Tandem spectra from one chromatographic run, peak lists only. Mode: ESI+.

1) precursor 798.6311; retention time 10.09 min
# 10-100%
109.0082, 111.1023, 146.9693, 162.9364, 163.9933, 165.9114, 184.0620, 184.0871, 185.0613, 216.9099, 226.9395, 244.1640, 256.1588, 264.8377, 277.1187, 295.2603, 335.9159, 459.9349, 623.1519, 659.5465, 721.4899, 733.4769, 735.5231, 736.5305, 737.9917, 754.7785, 795.5319, 796.6207

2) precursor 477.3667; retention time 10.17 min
# 10-100%
82.9348, 107.9493, 124.0699, 146.9984, 154.9937, 170.9999, 175.0164, 184.8789, 202.8882, 203.0553, 225.0695, 228.2240, 241.0739, 242.2688, 256.2573, 263.1584, 284.2979, 297.2623, 335.1625, 367.8783, 369.1491, 443.3038, 446.8098, 459.3770, 474.2937, 475.2510, 475.4287, 475.5241

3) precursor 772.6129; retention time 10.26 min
# 10-100%
184.0628, 185.0673, 207.1979, 772.6114
# 0-10%
69.0874, 110.0507, 147.0055, 163.9932, 181.7899, 185.0965, 194.9949, 214.1519, 217.9183, 226.9342, 233.1455, 246.1094, 273.2340, 290.9922, 307.1804, 335.2568, 341.9767, 426.2841, 483.3148, 544.2028, 625.8345, 628.5827, 710.5004, 770.8542

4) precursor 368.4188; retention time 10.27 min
# 10-100%
302.9890, 368.4171
# 0-10%
90.9567, 91.0345, 95.0678, 116.0859, 126.9876, 153.1328, 165.0826, 173.0778, 184.8691, 213.1114, 230.1317, 230.1769, 253.8918, 257.9051, 271.1608, 284.2826, 288.9473, 309.1204, 309.9773, 313.1599, 315.8252, 324.3169, 350.3463, 358.0157, 366.6699

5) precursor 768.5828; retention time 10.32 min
# 10-100%
83.0688, 89.0404, 104.0892, 120.9516, 129.9465, 142.9243, 147.9955, 163.9896, 168.0283, 182.8557, 184.0621, 185.0649, 199.0159, 364.0826, 446.2087, 480.3433, 533.2861, 535.9796, 563.5193, 563.6515, 572.7352, 627.5347, 637.9625, 709.5011, 710.5135, 722.3019, 766.5768, 768.5834

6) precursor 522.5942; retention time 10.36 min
# 10-100%
522.5926
# 0-10%
85.0833, 141.0480, 175.0240, 189.0117, 210.8798, 211.0877, 240.2594, 242.8424, 270.3087, 271.3116, 280.9707, 281.2940, 295.8890, 299.2772, 324.2359, 337.9592, 374.7730, 381.3276, 430.2125, 446.5192, 465.2244, 467.2710, 478.2365, 480.5142, 519.3586, 519.6161, 520.2462

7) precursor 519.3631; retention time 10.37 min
# 10-100%
97.0810, 134.0027, 154.0864, 158.9486, 168.0352, 184.8773, 184.9125, 192.1046, 213.0767, 226.9371, 256.1173, 270.3089, 284.8025, 295.1167, 350.8564, 355.8864, 370.7928, 371.2599, 375.1618, 403.1657, 408.2309, 409.4850, 473.2935, 511.5589, 516.3992, 517.2850, 517.3483, 519.3592

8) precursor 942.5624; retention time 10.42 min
# 10-100%
193.0813, 311.3300, 531.2679, 806.5650, 884.6065, 885.6024, 886.6193, 887.6469
# 0-10%
264.2589, 346.2211, 437.1927, 520.5094, 619.2328, 619.4257, 620.4553, 623.4993, 625.5013, 630.7126, 656.4869, 810.5954, 856.5520, 867.5598, 872.0330, 884.7471, 888.3103, 889.3178, 889.5431, 907.5984

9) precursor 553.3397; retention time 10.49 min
# 10-100%
147.0995, 190.0327, 253.0470, 255.1035, 271.2102, 298.3427, 340.1924, 356.0628, 366.1794, 372.7900, 397.2285, 421.2355, 441.2106, 447.1666, 497.2768, 498.2805, 499.2844, 550.6273, 551.6271, 551.6854
# 0-10%
161.0034, 176.0550, 190.0065, 252.0424, 257.7202, 485.2834, 497.3449, 535.5718

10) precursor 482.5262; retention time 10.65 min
# 10-100%
124.0656, 133.0887, 150.9979, 163.0587, 175.0193, 184.8752, 191.1007, 198.9827, 222.1506, 228.0292, 228.2280, 233.0155, 254.2766, 256.2573, 257.2705, 282.2760, 282.3108, 283.3124, 285.3270, 326.3380, 337.0969, 452.1841, 455.4917, 464.5195, 480.5123, 480.5417, 480.8195, 482.5267

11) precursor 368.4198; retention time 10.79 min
# 10-100%
139.0718, 160.0816, 167.1019, 183.0979, 233.0729, 324.3204, 368.4188
# 0-10%
128.8565, 176.0516, 184.8800, 202.0255, 213.0944, 215.1103, 218.2327, 230.0567, 236.0872, 242.8335, 248.8493, 254.0475, 255.1228, 262.1532, 269.1486, 287.6888, 310.3035, 325.3220, 349.3171, 366.3006

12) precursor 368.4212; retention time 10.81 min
# 10-100%
147.0135, 162.9824, 184.8777, 189.1023, 213.1003, 269.1715, 275.3185, 326.3340, 338.9620, 346.0442, 368.4223
# 0-10%
111.9592, 134.0054, 140.0701, 158.9517, 197.1080, 207.1667, 214.0969, 230.1285, 242.1402, 254.0413, 281.1279, 303.1421, 312.6790, 323.1600, 324.3146, 366.1533, 366.3930

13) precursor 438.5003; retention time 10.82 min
# 10-100%
438.4991
# 0-10%
90.9551, 97.0851, 103.9940, 137.0907, 146.8973, 147.0009, 154.9913, 175.0244, 176.0555, 189.0148, 192.2180, 205.1800, 211.0361, 217.9187, 251.1503, 254.9071, 255.0531, 262.0214, 262.9876, 263.9492, 294.1414, 326.0755, 349.1723, 383.1637, 393.2060, 394.2197, 401.2250

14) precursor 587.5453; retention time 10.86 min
# 10-100%
587.5459
# 0-10%
97.0439, 117.0801, 140.0677, 158.9492, 171.0961, 176.0524, 184.8804, 216.9068, 233.0092, 243.2116, 254.0412, 262.9360, 274.9194, 282.2924, 283.3020, 303.9247, 309.3133, 328.9464, 329.0040, 359.1572, 380.1770, 411.1810, 415.1612, 443.2913, 527.4039, 583.9991, 585.4701

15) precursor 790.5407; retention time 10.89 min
# 10-100%
95.0680, 184.0627, 226.9435, 263.2326, 298.9683, 605.5500, 606.5545, 722.5559, 723.5507, 724.5677, 733.4364, 744.5242
# 0-10%
148.9222, 153.0987, 185.0656, 208.8813, 231.0529, 233.0243, 264.2464, 266.8373, 368.9926, 551.2705, 573.5020, 618.3632, 623.4604, 636.4376, 743.2944, 770.5019

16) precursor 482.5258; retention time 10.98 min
# 10-100%
89.0404, 124.9304, 158.9539, 175.0214, 176.0513, 184.8732, 211.1339, 214.9380, 226.2430, 227.2517, 254.2728, 255.2876, 256.0823, 256.2573, 258.2722, 259.2811, 264.9671, 269.3276, 282.3045, 298.9678, 307.1803, 341.2964, 426.1526, 427.2572, 427.2983, 465.5152, 480.5127, 482.5242

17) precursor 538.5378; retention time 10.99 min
# 10-100%
89.0366, 113.1169, 121.0827, 133.0699, 147.0007, 159.1670, 216.9127, 218.9134, 250.9041, 255.2431, 281.2836, 282.2702, 283.2767, 299.2986, 300.2995, 301.9692, 310.3416, 310.7059, 312.9069, 343.2055, 365.0692, 371.1642, 464.5549, 495.9743, 535.4318, 536.5740, 536.6082, 538.5355

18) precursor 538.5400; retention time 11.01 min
# 10-100%
96.9047, 125.1215, 132.9758, 133.8876, 175.0239, 190.0053, 195.8507, 216.9197, 242.2787, 254.2794, 255.2708, 281.2856, 282.2713, 282.3074, 283.2699, 283.3137, 299.2983, 300.3044, 311.0421, 311.1228, 315.9947, 337.0825, 347.1646, 357.2262, 357.9179, 363.2897, 534.9163, 536.6089

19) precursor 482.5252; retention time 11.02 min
# 10-100%
82.9255, 88.0597, 160.0181, 162.9893, 170.9914, 176.0516, 184.8752, 190.1993, 212.0328, 225.2238, 226.1765, 242.1639, 254.2799, 255.2362, 255.2821, 259.2729, 268.2872, 286.2900, 302.0445, 310.3072, 316.1073, 337.1024, 401.2193, 462.2772, 464.4595, 464.5219, 480.5145, 482.5262

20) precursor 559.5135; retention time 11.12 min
# 10-100%
162.0516, 226.9397, 282.8997, 559.5132
# 0-10%
145.0664, 190.0103, 197.1073, 204.0957, 206.8914, 219.8090, 221.9067, 240.9775, 242.2754, 243.0651, 265.0217, 272.9837, 279.1472, 280.9403, 301.2058, 302.8365, 315.1822, 362.2406, 367.2065, 368.1861, 449.2363, 496.2878, 557.3954, 557.4799

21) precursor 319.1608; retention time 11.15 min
# 10-100%
80.0271, 107.0323, 116.0580, 124.9102, 134.0393, 135.0240, 172.0722, 183.0650, 212.0938, 213.1053, 236.1003, 237.1012, 238.1008, 264.1121, 278.1293, 301.1299, 319.1590
# 0-10%
133.0697, 178.0934, 198.0826, 199.9139, 249.0964, 250.1297, 252.8694, 259.1483, 277.1347

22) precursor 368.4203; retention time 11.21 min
# 10-100%
80.9261, 107.0655, 134.0049, 148.0703, 166.0726, 210.0721, 230.1255, 238.1500, 256.1712, 311.1684, 324.2750, 324.3230, 349.1788, 366.1865, 368.4189
# 0-10%
132.9873, 162.9870, 163.9885, 184.8880, 209.1711, 213.1026, 230.1497, 234.0202, 284.8660, 325.3212, 349.2048, 353.1649

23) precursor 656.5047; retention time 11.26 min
# 10-100%
106.9484, 134.0120, 140.0557, 161.0033, 176.0619, 177.1213, 189.0415, 197.0630, 213.9133, 216.9087, 225.0679, 226.0713, 226.9411, 231.0737, 234.0509, 243.0779, 243.8380, 257.2098, 272.0161, 285.2691, 295.9233, 307.0445, 317.8672, 362.0673, 433.2321, 443.2698, 450.2869, 546.3799

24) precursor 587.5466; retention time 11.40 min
# 10-100%
80.9334, 123.0267, 124.0654, 151.9960, 161.0034, 190.0144, 211.0388, 216.9135, 218.9110, 221.0788, 226.1952, 230.9772, 233.0150, 242.8395, 252.8732, 257.1653, 258.9217, 262.1080, 273.1750, 284.7994, 326.0070, 343.0107, 384.7877, 402.7511, 404.9163, 423.2238, 449.2294, 587.5442

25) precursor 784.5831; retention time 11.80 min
# 10-100%
124.9883, 184.0629, 185.0666
# 0-10%
86.0785, 104.0932, 124.0698, 125.9950, 146.9700, 155.1298, 158.9490, 200.1084, 216.9100, 218.9085, 227.2848, 241.1510, 253.2400, 291.0873, 328.0273, 352.3552, 363.2827, 365.3051, 449.3048, 452.7540, 569.3814, 780.5990, 781.3045, 782.5941, 784.5848

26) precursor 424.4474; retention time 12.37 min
# 10-100%
45.9474, 55.9917, 102.0738, 134.9920, 173.0624, 181.0349, 200.1900, 256.2560, 257.2642, 284.2764, 299.3168, 337.0941, 355.2908, 409.2723, 424.4467
# 0-10%
98.9689, 154.9961, 161.0060, 171.0830, 172.1561, 184.8749, 189.1021, 224.2441, 228.1579, 245.0970, 258.2632, 271.1024, 378.2760

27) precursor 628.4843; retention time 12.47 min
# 10-100%
117.0389, 118.0693, 147.0029, 216.9125, 560.4983, 561.5014
# 0-10%
123.0792, 124.0717, 124.0894, 176.0537, 177.0126, 226.9409, 252.8694, 269.9801, 283.2543, 285.2418, 288.9335, 322.3018, 342.0092, 394.1632, 449.2448, 450.2632, 480.1376, 530.5159, 542.5151, 562.4974, 564.4529, 625.3660

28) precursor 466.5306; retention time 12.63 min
# 10-100%
466.5290
# 0-10%
85.0907, 90.9586, 128.0654, 134.0004, 151.0854, 152.9459, 162.9845, 168.9674, 191.0506, 202.9360, 209.0620, 217.1148, 223.1436, 226.9430, 242.2752, 243.2731, 251.0930, 273.1089, 285.1414, 289.3327, 314.1176, 320.1536, 324.3432, 339.7816, 343.2054, 419.0458, 424.0988

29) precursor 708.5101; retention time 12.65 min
# 10-100%
226.9400, 439.2043, 495.2616, 496.2634, 497.2845, 551.3242, 552.3292, 607.3874, 608.3932, 609.3954, 663.4510, 664.4548, 665.4583
# 0-10%
184.0690, 216.9103, 244.9754, 248.9744, 298.0130, 364.9933, 449.2305, 452.4239, 481.8561, 495.1158, 522.8976, 554.3218, 607.5070, 609.4443, 639.4933

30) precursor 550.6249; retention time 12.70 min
# 10-100%
90.9625, 107.9479, 120.9711, 124.0683, 134.9865, 158.8511, 162.9873, 167.0014, 216.9196, 226.9412, 254.0471, 255.9677, 291.9220, 318.8460, 337.3126, 341.2122, 347.9208, 348.9673, 387.8780, 403.2176, 494.5717, 506.3342, 508.5422, 548.6961, 550.6257
# 0-10%
135.9638, 188.9625, 282.2985

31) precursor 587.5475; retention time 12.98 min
# 10-100%
103.9897, 134.9837, 147.0054, 176.0565, 182.8797, 190.0113, 218.9102, 226.9358, 233.0164, 269.2461, 292.9554, 315.0414, 341.0213, 415.1118, 422.2096, 515.9745, 540.1337, 587.5450
# 0-10%
120.9733, 196.9764, 232.0962, 256.9993, 278.8719, 283.2545, 298.9780, 359.2243, 520.2687, 522.5292

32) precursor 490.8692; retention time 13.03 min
# 10-100%
90.9575, 134.0076, 134.9898, 148.9163, 158.9529, 162.9824, 184.8777, 187.9804, 208.8815, 216.9132, 218.9206, 220.9372, 222.9422, 226.9438, 235.0926, 237.1026, 242.2763, 254.0445, 255.1293, 270.1967, 270.3084, 295.0798, 296.2386, 298.3329, 372.1537, 399.6895, 440.2372, 488.3063

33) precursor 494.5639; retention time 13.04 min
# 10-100%
494.5639
# 0-10%
85.0824, 87.9539, 97.0872, 103.9915, 104.9900, 133.9733, 134.0009, 162.0344, 166.9944, 176.0598, 184.8818, 191.8463, 195.9628, 203.0161, 206.9782, 216.9194, 226.9708, 242.2800, 242.8711, 254.2762, 269.1263, 270.3078, 307.1116, 345.1319, 357.1367, 440.0543, 492.5402

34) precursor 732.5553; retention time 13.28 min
# 10-100%
184.0613, 185.0619, 339.2815, 340.2887
# 0-10%
85.1164, 95.0697, 97.0868, 103.8600, 174.8163, 226.9426, 550.4764, 732.5534

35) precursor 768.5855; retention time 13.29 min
# 10-100%
184.0618, 185.0676, 709.5051, 766.5512
# 0-10%
86.0766, 105.0548, 120.9471, 141.1472, 146.9676, 149.1198, 162.9414, 163.9941, 164.8069, 179.0952, 190.9105, 216.9801, 226.9417, 321.9810, 363.9116, 467.5331, 507.3367, 579.5294, 625.5245, 627.5274, 653.2105, 710.5169, 712.5124, 723.5017

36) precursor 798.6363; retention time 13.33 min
# 10-100%
124.9839, 158.9365, 184.0623, 185.0657, 185.8818, 483.7784, 796.6047, 798.6297
# 0-10%
90.0074, 108.9273, 109.0913, 145.0859, 186.0607, 194.9922, 226.9403, 292.0921, 350.9238, 464.3582, 492.3775, 609.7079, 655.6013, 745.5068, 760.5298, 761.7912, 776.6496, 782.5442, 794.6019, 795.9922

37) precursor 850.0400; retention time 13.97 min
# 10-100%
267.1428, 349.3089, 542.9417, 552.8574, 598.9268, 726.7047, 808.0000, 808.0665, 809.0009
# 0-10%
84.0229, 126.0372, 134.9872, 155.0751, 175.0003, 354.4326, 407.0186, 459.7384, 464.2933, 536.1078, 618.3174, 624.7205, 672.8812, 681.7902, 706.0452, 737.6887, 763.2228, 808.3865, 810.0101

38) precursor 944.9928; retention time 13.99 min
# 10-100%
146.0307, 366.1408, 571.8355, 590.7909, 608.7795, 617.8131, 680.6952, 681.8522, 700.7831, 703.7859, 727.8356, 737.5912, 737.8720, 746.7761, 772.2281, 780.5143, 785.1307, 788.7834, 800.7764, 804.6175, 827.5710, 832.3759, 841.8314, 853.3250, 900.6458, 928.4005, 930.4550, 944.9933

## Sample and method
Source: Homo sapiens
Acquired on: maXis
Study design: Cross-sectional and some longitudinal sputum samples from adult patients were profiled by untargeted LC-MS/MS to relate sputum metabolome to disease severity and microbiome. Samples were extracted with ethyl acetate/methanol and with ethanol.
Run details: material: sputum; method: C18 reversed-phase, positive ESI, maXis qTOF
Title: Cross Sectional CF Sputum Samples
